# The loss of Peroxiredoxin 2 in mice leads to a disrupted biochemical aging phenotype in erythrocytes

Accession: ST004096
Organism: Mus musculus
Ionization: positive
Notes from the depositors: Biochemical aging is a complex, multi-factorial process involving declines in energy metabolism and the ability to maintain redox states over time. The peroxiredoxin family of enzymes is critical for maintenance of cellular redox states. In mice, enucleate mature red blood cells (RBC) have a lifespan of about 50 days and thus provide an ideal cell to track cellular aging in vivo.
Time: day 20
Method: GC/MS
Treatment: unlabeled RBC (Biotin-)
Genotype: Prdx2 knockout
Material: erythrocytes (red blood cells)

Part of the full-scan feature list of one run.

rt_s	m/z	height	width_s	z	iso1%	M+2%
915	489.2	7.3e4	1	-	-	-
915	195.1	8.2e4	5	-	-	-
916	249.0	1.2e5	2	-	-	-
916	148.9	8.4e4	2	-	-	-
916	249.8	6.5e4	2	-	-	-
916	252.9	8.0e4	2	-	-	-
916	284.2	6.9e4	1	-	-	-
916	205.2	1.4e5	1	-	-	-
916	105.0	6.9e4	1	-	-	-
916	429.1	2.0e5	26	-	-	-
917	239.1	8.3e4	1	-	-	-
917	210.2	7.0e4	5	-	-	-
917	117.3	6.7e4	2	-	-	-
917	190.3	9.0e4	1	-	-	-
917	340.5	2.1e5	1	-	-	-
917	204.4	8.7e4	2	-	-	-
918	145.5	7.1e4	2	-	-	-
918	76.9	7.1e4	1	-	-	-
918	269.1	6.4e4	2	-	-	-
918	328.1	9.8e4	5	-	-	-
918	195.3	8.4e4	1	-	-	-
918	295.1	7.3e4	1	-	-	-
918	280.0	1.2e5	2	-	-	-
918	165.1	7.3e4	2	-	-	-
918	219.2	6.6e4	4	-	-	-
918	189.0	6.2e4	2	-	-	-
919	357.1	7.6e4	2	-	-	-
919	103.0	6.6e4	2	-	-	-
919	327.4	9.7e4	3	-	-	-
919	431.2	7.3e4	7	-	-	-
919	252.8	6.2e4	1	-	-	-
919	415.2	1.2e5	5	-	-	-
919	132.2	1.0e5	5	-	-	-
919	313.1	8.4e4	3	-	-	-
919	105.1	7.3e4	4	-	-	-
919	205.9	1.9e5	2	-	-	-
919	280.3	1.7e5	2	-	-	-
919	356.1	1.1e5	3	-	-	-
919	489.3	6.9e4	3	-	-	-
920	220.7	9.0e4	2	-	-	-
920	249.1	1.0e5	7	-	-	-
920	131.1	8.9e4	2	-	-	-
920	115.0	6.7e4	3	-	-	-
920	329.0	7.3e4	3	-	-	-
920	266.0	6.7e4	4	-	-	-
920	204.3	1.1e5	2	-	-	-
920	357.2	7.4e4	1	1	32	-
921	430.2	1.3e5	1	-	-	-
921	71.0	8.0e4	3	-	-	-
922	268.0	1.0e5	1	-	-	-
922	197.2	8.9e4	4	-	-	-
922	179.2	7.8e4	4	-	-	-
922	267.1	2.3e5	10	-	-	-
922	428.8	8.1e4	1	-	-	-
922	190.3	1.1e5	3	-	-	-
922	194.1	9.1e4	3	-	-	-
922	176.7	8.4e4	1	-	-	-
922	118.8	7.0e4	1	-	-	-
922	77.1	6.4e4	2	-	-	-
922	203.2	9.4e4	3	-	-	-
923	146.5	1.7e5	1	-	-	-
923	78.0	7.2e4	2	-	-	-
923	430.7	7.4e4	1	-	-	-
923	325.0	2.1e5	22	-	-	-
923	269.1	8.9e4	5	1	28	-
923	325.9	7.8e4	3	-	-	-
923	179.1	8.2e4	1	-	-	-
923	357.2	6.8e4	3	-	-	-
924	266.4	7.2e4	2	-	-	-
924	119.0	1.2e5	2	-	-	-
924	197.2	9.8e4	2	-	-	-
924	134.1	7.7e4	6	-	-	-
924	279.5	1.1e5	2	-	-	-
924	239.2	6.5e4	5	-	-	-
925	204.7	1.4e5	3	-	-	-
925	115.1	8.6e4	2	-	-	-
925	293.1	6.9e4	2	-	-	-
925	72.1	1.7e5	7	-	-	-
925	266.0	1.1e5	2	-	-	-
925	57.2	8.4e4	2	-	-	-
925	328.0	7.6e4	3	-	-	-
925	250.0	7.2e4	2	-	-	-
925	220.7	6.4e4	3	-	-	-
925	119.1	9.5e4	5	-	-	-
925	252.2	6.9e4	1	-	-	-
925	284.2	6.6e4	1	-	-	-
926	401.1	1.0e5	1	-	-	-
926	354.4	8.5e4	2	-	-	-
926	132.2	6.5e4	3	-	-	-
926	146.1	9.3e4	7	-	-	-
926	71.5	6.6e4	3	-	-	-
926	344.5	6.2e4	1	-	-	-
926	415.1	1.3e5	2	-	-	-
926	266.7	1.2e5	2	-	-	-
926	202.8	7.9e4	1	-	-	-
927	430.1	8.5e4	4	-	-	-
927	340.0	9.9e4	3	-	-	-
927	97.0	8.7e4	3	-	-	-
927	489.2	8.3e4	3	1	48	-
927	55.1	7.3e4	2	-	-	-
